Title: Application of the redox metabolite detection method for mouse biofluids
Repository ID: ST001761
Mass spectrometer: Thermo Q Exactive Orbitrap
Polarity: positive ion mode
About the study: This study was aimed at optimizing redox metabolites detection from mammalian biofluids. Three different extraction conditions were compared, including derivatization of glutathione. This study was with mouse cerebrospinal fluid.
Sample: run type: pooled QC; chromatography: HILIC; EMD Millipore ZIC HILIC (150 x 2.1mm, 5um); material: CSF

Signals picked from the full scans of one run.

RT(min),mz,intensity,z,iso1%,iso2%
8.68,202.960,2.0e4,-,-,-
8.68,367.038,1.8e4,-,-,-
8.68,182.009,1.6e4,-,-,-
8.68,107.065,1.4e4,-,-,-
8.68,249.206,1.4e4,-,-,-
8.71,165.051,4.9e4,-,-,-
8.71,230.006,4.4e4,-,-,-
8.71,74.060,4.3e4,-,-,-
8.71,549.412,2.8e4,-,-,-
8.71,175.073,2.4e4,-,-,-
8.71,312.119,2.2e4,-,-,-
8.71,193.095,2.1e4,-,-,-
8.71,322.999,1.7e4,-,-,-
8.71,169.040,1.6e4,-,-,-
8.71,406.985,1.6e4,-,-,-
8.71,284.221,1.5e4,-,-,-
8.71,279.180,1.3e4,-,-,-
8.73,164.029,3.6e4,-,-,-
8.73,150.128,2.2e4,-,-,-
8.73,166.046,1.7e4,-,-,-
8.73,234.149,1.7e4,-,-,-
8.73,193.008,1.5e4,-,-,-
8.73,112.039,1.3e4,-,-,-
8.76,156.987,3.9e4,-,-,-
8.76,203.223,3.5e4,-,-,-
8.76,188.129,2.8e4,-,-,-
8.76,124.041,2.5e4,-,-,-
8.76,200.172,1.7e4,-,-,-
8.76,157.028,1.6e4,-,-,-
8.78,182.024,1.9e4,-,-,-
8.78,116.107,1.9e4,-,-,-
8.78,198.112,1.8e4,-,-,-
8.81,221.074,2.0e4,-,-,-
8.81,408.273,1.7e4,-,-,-
8.81,275.087,1.5e4,-,-,-
8.83,434.003,3.8e4,-,-,-
8.83,213.048,3.4e4,-,-,-
8.83,391.101,2.9e4,-,-,-
8.83,570.072,2.7e4,-,-,-
8.83,518.431,1.8e4,-,-,-
8.83,189.123,1.7e4,-,-,-
8.86,398.982,3.8e4,-,-,-
8.86,616.022,2.3e4,-,-,-
8.86,137.096,2.3e4,-,-,-
8.86,248.016,1.9e4,-,-,-
8.86,270.279,1.7e4,-,-,-
8.88,250.050,5.4e4,-,-,-
8.88,500.000,3.8e4,-,-,-
8.88,610.004,2.9e4,-,-,-
8.88,187.133,2.0e4,-,-,-
8.88,131.118,1.9e4,-,-,-
8.91,318.968,3.9e4,-,-,-
8.91,255.145,3.4e4,-,-,-
8.91,611.012,3.3e4,-,-,-
8.91,173.056,3.1e4,-,-,-
8.91,355.068,2.4e4,-,-,-
8.91,323.968,2.3e4,-,-,-
8.91,198.097,2.2e4,-,-,-
8.91,494.352,1.5e4,-,-,-
8.93,261.120,5.1e4,-,-,-
8.93,281.012,4.9e4,-,-,-
8.93,487.012,3.4e4,-,-,-
8.93,184.181,2.9e4,-,-,-
8.93,431.036,2.8e4,-,-,-
8.93,217.107,2.7e4,-,-,-
8.93,555.102,2.5e4,-,-,-
8.93,379.975,1.9e4,-,-,-
8.93,291.252,1.8e4,-,-,-
8.96,281.029,5.8e4,-,-,-
8.96,114.066,4.6e4,-,-,-
8.96,193.122,2.9e4,-,-,-
8.96,465.047,2.4e4,-,-,-
8.96,194.154,2.0e4,-,-,-
8.96,72.081,1.6e4,-,-,-
8.98,403.044,4.7e4,-,-,-
8.98,381.118,3.6e4,-,-,-
8.98,185.153,3.2e4,-,-,-
8.98,399.033,3.0e4,-,-,-
8.98,262.005,2.9e4,-,-,-
8.98,742.069,2.8e4,-,-,-
8.98,382.525,2.3e4,-,-,-
8.98,832.238,1.6e4,-,-,-
9.01,180.086,5.3e4,-,-,-
9.01,111.117,4.0e4,-,-,-
9.01,464.143,3.5e4,-,-,-
9.01,390.010,2.9e4,-,-,-
9.01,418.064,2.2e4,-,-,-
9.01,392.043,2.2e4,-,-,-
9.03,232.996,4.4e4,-,-,-
9.03,166.071,3.6e4,-,-,-
9.03,355.038,2.9e4,-,-,-
9.03,79.021,2.9e4,-,-,-
9.03,136.076,2.7e4,-,-,-
9.03,251.070,2.5e4,-,-,-
9.03,403.016,2.5e4,-,-,-
9.03,183.138,2.1e4,-,-,-
9.03,227.200,2.1e4,-,-,-
9.06,474.004,5.7e4,-,-,-
9.06,233.026,5.1e4,-,-,-
9.06,406.114,4.6e4,-,-,-
